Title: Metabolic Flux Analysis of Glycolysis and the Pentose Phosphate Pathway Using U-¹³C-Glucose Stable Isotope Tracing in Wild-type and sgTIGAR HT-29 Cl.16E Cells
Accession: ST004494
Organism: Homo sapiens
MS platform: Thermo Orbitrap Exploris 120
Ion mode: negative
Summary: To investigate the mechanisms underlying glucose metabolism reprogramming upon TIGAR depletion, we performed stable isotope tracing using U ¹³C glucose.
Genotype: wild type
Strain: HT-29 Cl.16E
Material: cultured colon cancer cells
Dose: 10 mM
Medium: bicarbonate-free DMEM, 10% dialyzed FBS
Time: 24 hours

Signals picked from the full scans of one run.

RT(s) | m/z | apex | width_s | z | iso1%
23 | 381.2316 | 4.3e5 | 3 | - | -
23 | 865.5022 | 4.2e5 | 3 | - | -
23 | 181.0519 | 4.2e5 | 2 | - | -
23 | 96.9600 | 3.4e5 | 1 | - | -
23 | 197.1547 | 2.9e5 | 4 | - | -
23 | 299.3090 | 9.9e5 | 2 | - | -
23 | 200.0120 | 9.7e5 | 2 | - | -
23 | 266.1474 | 8.7e5 | 2 | - | -
23 | 134.8947 | 7.1e5 | 5 | - | -
23 | 847.6172 | 1.8e6 | 3 | 1 | 48
23 | 831.6267 | 1.6e6 | 6 | - | -
23 | 201.0710 | 1.5e6 | 3 | - | -
23 | 289.0870 | 1.4e6 | 2 | - | -
23 | 90.0098 | 1.1e6 | 2 | - | -
23 | 353.2002 | 8.1e5 | 3 | - | -
23 | 166.0510 | 6.2e5 | 2 | - | -
23 | 298.0721 | 6.0e5 | 3 | - | -
23 | 340.2102 | 5.8e5 | 4 | - | -
23 | 705.2966 | 5.7e5 | 2 | - | -
23 | 731.2936 | 5.6e5 | 2 | - | -
23 | 300.0878 | 5.4e5 | 1 | - | -
23 | 795.5766 | 4.5e5 | 6 | - | -
23 | 670.4407 | 4.2e5 | 2 | - | -
23 | 830.6242 | 1.3e6 | 4 | - | -
23 | 321.2199 | 1.2e6 | 3 | - | -
23 | 277.2174 | 1.1e6 | 2 | - | -
23 | 158.0612 | 9.9e5 | 1 | - | -
23 | 836.6444 | 9.5e5 | 5 | - | -
23 | 829.6193 | 8.1e5 | 4 | - | -
23 | 817.6466 | 7.7e5 | 5 | - | -
23 | 861.6635 | 7.7e5 | 2 | 1 | 66
23 | 805.5731 | 5.8e5 | 3 | - | -
23 | 268.2765 | 5.4e5 | 2 | - | -
23 | 374.2909 | 4.8e5 | 2 | - | -
23 | 445.1867 | 3.4e5 | 3 | - | -
24 | 357.1496 | 1.8e6 | 4 | 1 | 36
24 | 271.2866 | 1.7e6 | 3 | - | -
24 | 91.0302 | 1.6e6 | 1 | - | -
24 | 776.5796 | 1.3e6 | 6 | - | -
24 | 269.2710 | 8.4e5 | 2 | - | -
24 | 801.5901 | 8.1e5 | 4 | - | -
24 | 112.0517 | 6.7e5 | 12 | - | -
24 | 267.1549 | 5.9e5 | 2 | - | -
24 | 810.6265 | 5.4e5 | 2 | - | -
24 | 533.4550 | 5.1e5 | 3 | - | -
24 | 149.0608 | 5.1e5 | 2 | - | -
24 | 754.2983 | 4.8e5 | 2 | - | -
24 | 353.2098 | 4.5e5 | 4 | - | -
24 | 298.1296 | 4.2e5 | 5 | - | -
24 | 266.2699 | 4.2e5 | 2 | - | -
24 | 85.0043 | 3.4e5 | 4 | - | -
24 | 839.6604 | 3.0e5 | 4 | - | -
24 | 833.6044 | 2.9e5 | 3 | - | -
24 | 369.2283 | 2.7e5 | 2 | - | -
24 | 832.6297 | 1.5e6 | 5 | - | -
24 | 267.2643 | 9.0e5 | 2 | - | -
24 | 828.6152 | 8.6e5 | 5 | - | -
24 | 149.0096 | 8.3e5 | 2 | - | -
24 | 368.3169 | 6.7e5 | 3 | - | -
24 | 381.1341 | 6.2e5 | 2 | - | -
24 | 679.2807 | 5.6e5 | 3 | - | -
24 | 79.0302 | 4.6e5 | 2 | - | -
24 | 327.1804 | 4.1e5 | 2 | - | -
24 | 720.4975 | 2.0e6 | 3 | 1 | 38
24 | 165.0409 | 1.6e6 | 2 | - | -
24 | 803.5978 | 1.5e6 | 4 | - | -
24 | 804.6063 | 1.5e6 | 5 | - | -
24 | 834.6376 | 1.3e6 | 5 | - | -
24 | 788.5445 | 1.2e6 | 6 | 1 | 64
24 | 748.5289 | 1.2e6 | 4 | 1 | 56
24 | 764.5235 | 1.0e6 | 3 | - | -
24 | 299.0264 | 1.0e6 | 2 | - | -
24 | 775.5714 | 7.4e5 | 5 | - | -
24 | 849.6871 | 7.0e5 | 5 | - | -
24 | 653.2649 | 6.5e5 | 2 | - | -
24 | 795.6432 | 6.4e5 | 2 | - | -
24 | 772.5285 | 5.6e5 | 2 | - | -
24 | 152.0353 | 5.0e5 | 1 | - | -
24 | 860.6603 | 4.9e5 | 3 | - | -
24 | 737.5542 | 4.7e5 | 2 | - | -
24 | 851.6950 | 4.7e5 | 4 | - | -
24 | 763.5321 | 4.5e5 | 5 | - | -
24 | 804.5754 | 4.2e5 | 3 | - | -
24 | 764.5442 | 4.2e5 | 4 | - | -
24 | 335.2208 | 3.4e5 | 4 | - | -
24 | 312.2543 | 3.1e5 | 3 | - | -
24 | 802.5624 | 2.9e5 | 3 | - | -
25 | 793.5706 | 1.8e6 | 5 | 1 | 40
25 | 356.2628 | 1.7e6 | 4 | 1 | 34
25 | 802.5963 | 1.5e6 | 5 | - | -
25 | 722.5134 | 1.5e6 | 3 | 1 | 28
25 | 823.6713 | 1.3e6 | 5 | 1 | 28
25 | 819.6546 | 1.2e6 | 5 | 1 | 73
25 | 837.6504 | 9.5e5 | 6 | - | -
25 | 774.5671 | 8.8e5 | 4 | - | -
25 | 239.2419 | 8.3e5 | 2 | - | -
25 | 762.5075 | 8.3e5 | 4 | 1 | 34
25 | 791.6274 | 7.1e5 | 5 | 1 | 64
25 | 422.3275 | 6.9e5 | 3 | - | -
25 | 822.6677 | 6.1e5 | 6 | - | -
25 | 313.2748 | 6.0e5 | 2 | - | -
25 | 763.5701 | 5.3e5 | 3 | 1 | 75
25 | 765.5409 | 4.5e5 | 5 | - | -
25 | 848.6846 | 4.4e5 | 3 | - | -
25 | 762.5664 | 3.6e5 | 2 | - | -
25 | 853.7042 | 3.6e5 | 4 | - | -
25 | 750.5625 | 2.8e5 | 2 | - | -
25 | 305.1758 | 2.3e5 | 1 | - | -
25 | 761.5626 | 2.0e5 | 2 | - | -
25 | 342.2471 | 2.0e6 | 4 | - | -
25 | 354.2471 | 1.7e6 | 4 | - | -
25 | 225.1860 | 1.7e6 | 2 | 1 | 23
25 | 241.2486 | 7.1e5 | 3 | - | -
25 | 774.5422 | 6.7e5 | 4 | 1 | 36
25 | 309.2047 | 6.5e5 | 2 | - | -
25 | 341.2752 | 6.0e5 | 3 | - | -
25 | 237.2263 | 5.2e5 | 2 | - | -
25 | 354.3013 | 4.4e5 | 3 | - | -
25 | 788.6167 | 4.1e5 | 2 | - | -
25 | 814.5605 | 4.0e5 | 2 | - | -
25 | 815.6397 | 3.9e5 | 4 | - | -
25 | 794.6392 | 3.8e5 | 3 | - | -
25 | 343.2819 | 3.3e5 | 3 | - | -
25 | 326.2701 | 3.2e5 | 3 | - | -
25 | 742.5388 | 3.1e5 | 3 | - | -
25 | 843.5879 | 2.5e5 | 4 | - | -
25 | 806.5784 | 2.2e5 | 3 | - | -
25 | 344.2434 | 2.2e5 | 3 | - | -
25 | 773.5661 | 2.1e5 | 3 | - | -
25 | 295.2279 | 1.3e6 | 3 | 1 | 21
25 | 777.5807 | 1.3e6 | 5 | 1 | 54
25 | 217.9764 | 1.1e6 | 1 | - | -
25 | 319.2280 | 7.8e5 | 4 | - | -
25 | 762.5290 | 7.5e5 | 5 | - | -
25 | 818.6516 | 6.1e5 | 4 | - | -
25 | 766.5410 | 5.1e5 | 4 | 1 | 56
25 | 339.1811 | 5.1e5 | 1 | - | -
25 | 847.6801 | 5.1e5 | 5 | - | -
25 | 251.2016 | 5.0e5 | 3 | - | -
25 | 373.1445 | 3.9e5 | 2 | - | -
25 | 283.2279 | 3.8e5 | 4 | - | -
25 | 352.2857 | 3.7e5 | 2 | - | -
25 | 740.5243 | 2.8e5 | 2 | - | -
25 | 343.2278 | 2.6e5 | 4 | - | -
25 | 281.2124 | 2.2e5 | 2 | - | -
25 | 814.6362 | 2.0e5 | 4 | - | -
25 | 239.1289 | 1.2e6 | 2 | - | -
25 | 821.6633 | 1.2e6 | 5 | - | -
25 | 248.9733 | 8.5e5 | 2 | - | -
25 | 800.5821 | 6.1e5 | 5 | - | -
25 | 293.2123 | 4.3e5 | 3 | - | -
25 | 234.9837 | 3.5e5 | 1 | - | -
25 | 641.0904 | 3.1e5 | 3 | - | -
25 | 106.0411 | 2.8e5 | 2 | - | -
25 | 128.0354 | 2.8e5 | 2 | - | -
25 | 559.3336 | 2.2e5 | 2 | - | -
25 | 410.2347 | 2.0e5 | 3 | - | -
25 | 324.2545 | 2.0e5 | 2 | - | -
26 | 135.0452 | 1.3e6 | 2 | - | -
26 | 144.0455 | 9.6e5 | 1 | - | -
26 | 793.6347 | 9.1e5 | 5 | - | -
26 | 151.0401 | 5.5e5 | 1 | - | -
26 | 314.2160 | 5.1e5 | 3 | 1 | 28
26 | 441.2705 | 5.1e5 | 1 | - | -
26 | 355.2504 | 4.4e5 | 3 | - | -
26 | 715.5113 | 4.0e5 | 4 | 1 | 48
26 | 299.1499 | 3.9e5 | 3 | - | -
26 | 787.6139 | 2.7e5 | 3 | - | -
26 | 168.9894 | 1.0e6 | 12 | - | -
26 | 343.2505 | 5.2e5 | 3 | - | -
26 | 207.1390 | 4.9e5 | 3 | - | -
26 | 317.2122 | 4.5e5 | 4 | - | -
26 | 273.1707 | 3.1e5 | 2 | - | -
26 | 765.6102 | 2.0e5 | 3 | - | -
26 | 224.0564 | 8.9e5 | 1 | - | -
26 | 285.2435 | 7.7e5 | 3 | 1 | 19
26 | 349.1445 | 6.5e5 | 4 | - | -
26 | 211.1703 | 5.3e5 | 3 | - | -
26 | 223.1704 | 4.3e5 | 3 | - | -
26 | 281.1734 | 3.2e5 | 2 | - | -
26 | 351.1237 | 2.9e5 | 1 | - | -
26 | 738.5078 | 2.6e5 | 3 | - | -
26 | 846.6771 | 2.5e5 | 3 | - | -
26 | 209.2039 | 2.5e5 | 1 | - | -
26 | 739.5613 | 2.3e5 | 3 | - | -
26 | 339.2684 | 2.3e5 | 4 | - | -
26 | 209.0853 | 2.2e5 | 1 | - | -
26 | 94.0047 | 6.3e5 | 1 | - | -
26 | 255.1967 | 5.8e5 | 3 | - | -
26 | 714.5079 | 5.6e5 | 5 | - | -
26 | 388.2704 | 5.1e5 | 4 | - | -
26 | 382.2963 | 3.7e5 | 3 | - | -
26 | 743.5428 | 2.5e5 | 3 | - | -
26 | 267.1966 | 2.2e5 | 3 | - | -
26 | 751.5632 | 2.1e5 | 4 | - | -
26 | 229.1809 | 2.1e5 | 4 | - | -
27 | 413.2092 | 2.2e5 | 3 | - | -
27 | 300.2002 | 2.1e5 | 3 | - | -
27 | 313.1810 | 5.8e5 | 2 | 1 | 18
27 | 285.1344 | 3.2e5 | 2 | - | -
